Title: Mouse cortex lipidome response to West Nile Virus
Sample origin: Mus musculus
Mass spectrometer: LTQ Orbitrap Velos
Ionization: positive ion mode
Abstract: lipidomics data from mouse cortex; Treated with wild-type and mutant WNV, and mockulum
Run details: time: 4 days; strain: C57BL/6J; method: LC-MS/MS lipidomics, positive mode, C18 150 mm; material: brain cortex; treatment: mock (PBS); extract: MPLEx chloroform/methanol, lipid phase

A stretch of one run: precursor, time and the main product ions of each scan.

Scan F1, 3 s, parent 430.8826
* (320.847,1000)
* (320.135,23)
* (318.878,522)
* (210.966,56)
* (208.860,119)

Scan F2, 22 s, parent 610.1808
* (425.324,29)
* (418.995,76)
* (415.035,63)
* (400.982,116)
* (373.076,25)
* (355.068,1000)
* (344.975,32)
* (299.060,190)
* (285.009,303)
* (281.050,178)
* (266.997,48)
* (239.094,117)
* (225.042,21)
* (221.083,315)
* (167.054,34)
* (149.044,169)
* (128.954,21)

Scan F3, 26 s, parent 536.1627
* (415.035,480)
* (359.027,134)
* (355.070,35)
* (344.975,235)
* (341.016,119)
* (326.964,80)
* (299.061,1000)
* (283.029,24)
* (281.050,908)
* (239.094,65)
* (225.042,37)
* (223.062,142)
* (221.083,165)
* (167.055,133)
* (149.044,716)
* (147.065,31)
* (128.954,30)

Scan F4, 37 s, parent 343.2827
* (327.168,36)
* (325.997,253)
* (324.909,566)
* (303.044,68)
* (300.117,31)
* (299.288,33)
* (297.218,80)
* (284.992,55)
* (283.098,55)
* (269.234,107)
* (254.908,30)
* (253.246,43)
* (251.109,48)
* (243.010,461)
* (240.108,210)
* (231.119,1000)
* (227.162,64)
* (226.253,42)
* (209.124,60)
* (205.014,62)
* (200.200,54)
* (185.137,90)
* (165.008,69)
* (142.958,62)
* (119.029,416)
* (113.057,51)
* (111.096,56)
* (101.123,153)

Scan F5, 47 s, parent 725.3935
* (708.348,763)
* (707.600,735)
* (706.935,831)
* (696.850,135)
* (693.768,127)
* (681.688,265)
* (680.551,126)
* (666.797,107)
* (665.897,92)
* (664.630,204)
* (649.631,83)
* (641.107,294)
* (639.019,226)
* (636.706,131)
* (627.520,82)
* (606.862,98)
* (584.642,178)
* (570.914,81)
* (566.803,83)
* (543.177,238)
* (467.347,77)
* (465.119,79)
* (464.185,116)
* (415.312,98)
* (385.262,83)
* (351.316,1000)
* (340.015,325)
* (285.046,85)

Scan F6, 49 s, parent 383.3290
* (366.019,275)
* (365.144,1000)
* (353.879,55)
* (346.913,198)
* (342.013,208)
* (340.950,109)
* (339.758,64)
* (338.826,383)
* (337.924,192)
* (324.985,63)
* (320.026,128)
* (301.147,102)
* (298.991,76)
* (285.086,74)
* (281.001,103)
* (273.158,65)
* (271.303,135)
* (265.198,59)
* (255.140,59)
* (245.286,65)
* (225.200,61)
* (219.273,87)
* (217.204,103)
* (211.830,84)
* (166.165,51)
* (163.195,101)
* (161.150,64)
* (80.979,58)

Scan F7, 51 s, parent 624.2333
* (615.362,45)
* (608.210,38)
* (607.202,1000)
* (606.156,400)
* (602.605,64)
* (593.156,47)
* (591.287,42)
* (586.698,57)
* (579.572,44)
* (565.425,96)
* (538.822,78)
* (533.770,27)
* (517.302,79)
* (516.684,92)
* (510.232,60)
* (484.099,111)
* (483.164,50)
* (481.402,30)
* (463.448,34)
* (443.071,337)
* (439.368,334)
* (423.720,41)
* (409.107,33)
* (369.969,25)
* (369.069,816)
* (295.105,897)
* (221.039,624)
* (207.057,65)

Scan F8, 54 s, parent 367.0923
* (350.091,52)
* (349.156,156)
* (340.111,268)
* (331.244,67)
* (322.882,25)
* (321.952,69)
* (311.284,24)
* (308.951,1000)
* (283.080,20)
* (251.146,21)
* (233.162,48)
* (175.090,62)

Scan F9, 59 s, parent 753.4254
* (737.287,73)
* (736.322,327)
* (735.614,188)
* (734.935,439)
* (709.675,365)
* (708.658,228)
* (707.803,77)
* (706.812,177)
* (704.345,75)
* (693.785,119)
* (689.869,565)
* (680.666,121)
* (671.769,207)
* (668.641,292)
* (667.160,263)
* (655.754,130)
* (649.819,74)
* (645.912,127)
* (635.117,157)
* (612.700,73)
* (552.023,102)
* (548.770,91)
* (519.509,81)
* (392.379,104)
* (379.365,1000)
* (361.341,206)
* (339.988,229)
* (178.048,73)

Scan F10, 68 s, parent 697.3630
* (687.816,135)
* (680.325,899)
* (679.158,286)
* (667.172,361)
* (654.349,153)
* (653.433,151)
* (644.228,241)
* (639.526,88)
* (634.581,74)
* (631.698,74)
* (624.243,104)
* (614.484,99)
* (612.973,69)
* (612.173,127)
* (607.229,87)
* (578.637,71)
* (563.225,99)
* (557.291,124)
* (522.283,88)
* (520.142,111)
* (511.303,155)
* (463.304,71)
* (439.409,99)
* (423.670,111)
* (375.036,107)
* (340.044,261)
* (323.289,1000)
* (305.329,220)

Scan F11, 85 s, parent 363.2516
* (346.015,33)
* (344.937,116)
* (319.021,22)
* (304.903,24)
* (302.994,22)
* (265.102,152)
* (246.997,1000)
* (148.934,149)
* (99.076,234)

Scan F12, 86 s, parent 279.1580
* (261.080,127)
* (251.160,72)
* (244.133,24)
* (243.221,52)
* (237.836,37)
* (220.118,22)
* (205.772,21)
* (204.971,1000)
* (202.806,39)
* (167.064,85)
* (148.980,224)

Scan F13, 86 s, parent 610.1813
* (418.995,123)
* (415.036,74)
* (400.983,272)
* (385.835,37)
* (355.069,1000)
* (344.975,143)
* (317.074,33)
* (299.060,391)
* (285.008,930)
* (281.050,390)
* (268.978,54)
* (266.999,136)
* (255.852,29)
* (239.094,222)
* (225.041,74)
* (221.083,503)
* (181.929,27)
* (169.868,29)
* (167.055,114)
* (149.044,428)
* (134.999,27)
* (128.953,48)
* (111.038,30)

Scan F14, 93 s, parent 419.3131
* (402.167,52)
* (401.236,73)
* (384.168,33)
* (374.812,41)
* (360.876,29)
* (359.702,25)
* (358.772,70)
* (356.679,25)
* (293.099,377)
* (275.030,1000)
* (247.134,34)
* (149.001,106)
* (127.009,468)
* (85.089,89)
* (71.102,32)

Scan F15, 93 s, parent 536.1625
* (503.106,20)
* (415.035,488)
* (359.027,141)
* (355.068,21)
* (344.975,224)
* (341.016,106)
* (326.964,60)
* (299.060,1000)
* (281.050,797)
* (239.094,39)
* (225.042,44)
* (223.063,128)
* (221.083,122)
* (167.055,127)
* (149.044,648)
* (147.065,43)
* (128.953,25)

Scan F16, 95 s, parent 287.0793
* (270.294,31)
* (269.112,105)
* (242.983,50)
* (241.861,233)
* (226.088,22)
* (224.907,21)
* (215.128,23)
* (177.017,1000)

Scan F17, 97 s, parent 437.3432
* (363.436,60)
* (339.738,59)
* (335.126,63)
* (323.309,72)
* (312.997,67)
* (295.921,57)
* (276.285,54)
* (262.987,58)
* (212.945,233)
* (210.949,215)
* (155.128,60)
* (128.953,201)
* (110.068,53)
* (98.984,1000)
* (90.895,72)

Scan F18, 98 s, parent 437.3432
* (419.235,45)
* (401.205,71)
* (393.731,39)
* (392.295,1000)
* (388.782,39)
* (383.435,83)
* (377.281,52)
* (374.983,59)
* (374.235,23)
* (352.893,58)
* (348.942,22)
* (340.131,37)
* (327.014,191)
* (324.835,897)
* (323.723,46)
* (322.858,759)
* (302.186,20)
* (257.172,26)
* (212.932,95)
* (210.978,130)
* (191.208,41)
* (149.049,29)
* (125.122,57)
* (123.005,21)

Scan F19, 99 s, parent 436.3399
* (359.914,39)
* (353.328,45)
* (333.804,46)
* (281.843,43)
* (260.206,48)
* (230.011,40)
* (224.069,48)
* (212.946,177)
* (210.949,309)
* (210.930,39)
* (162.858,47)
* (132.823,51)
* (128.954,135)
* (98.984,1000)

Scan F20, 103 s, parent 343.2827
* (326.101,127)
* (324.986,455)
* (314.966,57)
* (307.168,60)
* (302.913,42)
* (301.706,105)
* (300.034,44)
* (298.925,183)
* (298.152,313)
* (295.274,42)
* (284.193,68)
* (280.263,163)
* (271.266,34)
* (269.194,65)
* (266.718,88)
* (245.221,76)
* (243.083,621)
* (240.228,247)
* (231.049,1000)
* (227.091,44)
* (213.198,36)
* (187.033,30)
* (185.074,91)
* (142.814,41)
* (139.098,43)
* (118.974,427)
* (113.143,42)
* (100.990,91)

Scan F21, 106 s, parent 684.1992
* (632.901,52)
* (475.002,75)
* (429.087,313)
* (420.464,56)
* (400.984,96)
* (388.358,45)
* (383.089,57)
* (359.027,1000)
* (355.068,649)
* (341.016,719)
* (328.927,46)
* (299.062,102)
* (285.008,225)
* (281.051,150)
* (277.839,50)
* (252.226,51)
* (239.094,131)
* (225.042,228)
* (221.083,502)
* (211.978,49)
* (184.910,53)
* (182.849,48)
* (167.054,66)
* (157.051,52)
* (155.831,55)
* (149.044,344)
* (144.132,53)
* (122.959,53)

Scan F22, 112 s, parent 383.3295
* (366.199,128)
* (365.167,1000)
* (348.250,70)
* (346.855,177)
* (341.885,79)
* (325.109,48)
* (322.882,57)
* (319.094,40)
* (310.041,65)
* (308.695,43)
* (298.743,193)
* (281.174,64)
* (273.172,44)
* (271.081,41)
* (253.155,130)
* (247.210,265)
* (239.082,57)
* (233.056,40)
* (232.136,69)
* (225.059,45)
* (215.047,48)
* (203.141,84)
* (185.220,85)
* (173.086,52)
* (163.209,101)
* (161.189,56)
* (157.064,64)
* (137.105,51)

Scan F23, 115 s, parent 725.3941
* (708.264,539)
* (707.066,678)
* (705.885,273)
* (699.056,214)
* (698.033,141)
* (693.361,97)
* (680.679,312)
* (665.950,96)
* (664.988,191)
* (664.109,127)
* (662.891,129)
* (661.864,199)
* (640.921,453)
* (639.915,222)
* (638.360,193)
* (627.709,111)
* (626.532,110)
* (618.919,342)
* (615.939,118)
* (608.538,113)
* (586.150,159)
* (582.713,132)
* (540.599,94)
* (539.243,207)
* (441.708,102)
* (385.267,186)
* (351.429,1000)
* (340.051,264)

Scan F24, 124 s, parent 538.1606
* (521.102,1000)
* (519.762,55)
* (505.117,336)
* (504.119,32)
* (494.117,30)
* (493.015,23)
* (479.868,26)
* (283.008,151)
* (281.961,25)
* (281.027,58)

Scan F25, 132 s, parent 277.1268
* (260.153,141)
* (259.063,645)
* (249.010,116)
* (245.112,33)
* (241.256,92)
* (235.201,102)
* (232.836,127)
* (231.784,43)
* (231.081,295)
* (221.153,112)
* (218.788,30)
* (217.150,85)
* (215.267,115)
* (205.085,197)
* (203.062,1000)
* (202.177,54)
* (201.121,31)
* (199.251,42)
* (175.084,43)
* (172.865,127)
* (153.174,77)
* (147.161,44)
* (141.119,161)
* (133.857,41)
* (108.110,51)

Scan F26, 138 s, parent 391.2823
* (279.104,1000)
* (261.002,243)
* (166.943,158)
* (148.932,921)
* (113.045,288)
* (71.067,75)

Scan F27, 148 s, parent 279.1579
* (261.121,211)
* (243.150,35)
* (234.241,25)
* (223.118,32)
* (219.130,35)
* (205.011,1000)
* (167.044,111)
* (148.954,220)

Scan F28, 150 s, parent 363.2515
* (346.058,28)
* (345.024,114)
* (318.906,25)
* (318.109,36)
* (265.071,179)
* (247.078,1000)
* (233.074,23)
* (148.993,139)
* (99.097,241)

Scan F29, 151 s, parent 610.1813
* (562.768,31)
* (418.994,180)
* (415.033,50)
* (400.983,229)
* (368.991,30)
* (355.069,921)
* (347.816,28)
* (344.975,118)
* (308.109,38)
* (299.061,396)
* (285.009,1000)
* (281.050,323)
* (266.998,107)
* (239.094,243)
* (225.042,53)
* (221.083,617)
* (202.166,24)
* (167.055,64)
* (154.955,30)
* (149.044,460)
* (147.065,42)
* (116.148,26)
* (110.005,25)
* (105.136,32)

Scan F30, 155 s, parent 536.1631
* (503.105,26)
* (415.035,448)
* (359.027,152)
* (344.975,218)
* (341.017,100)
* (326.964,53)
* (299.061,1000)
* (281.050,835)
* (239.094,68)
* (225.043,25)
* (223.063,129)
* (221.084,128)
* (167.055,131)
* (149.044,620)
* (147.065,32)
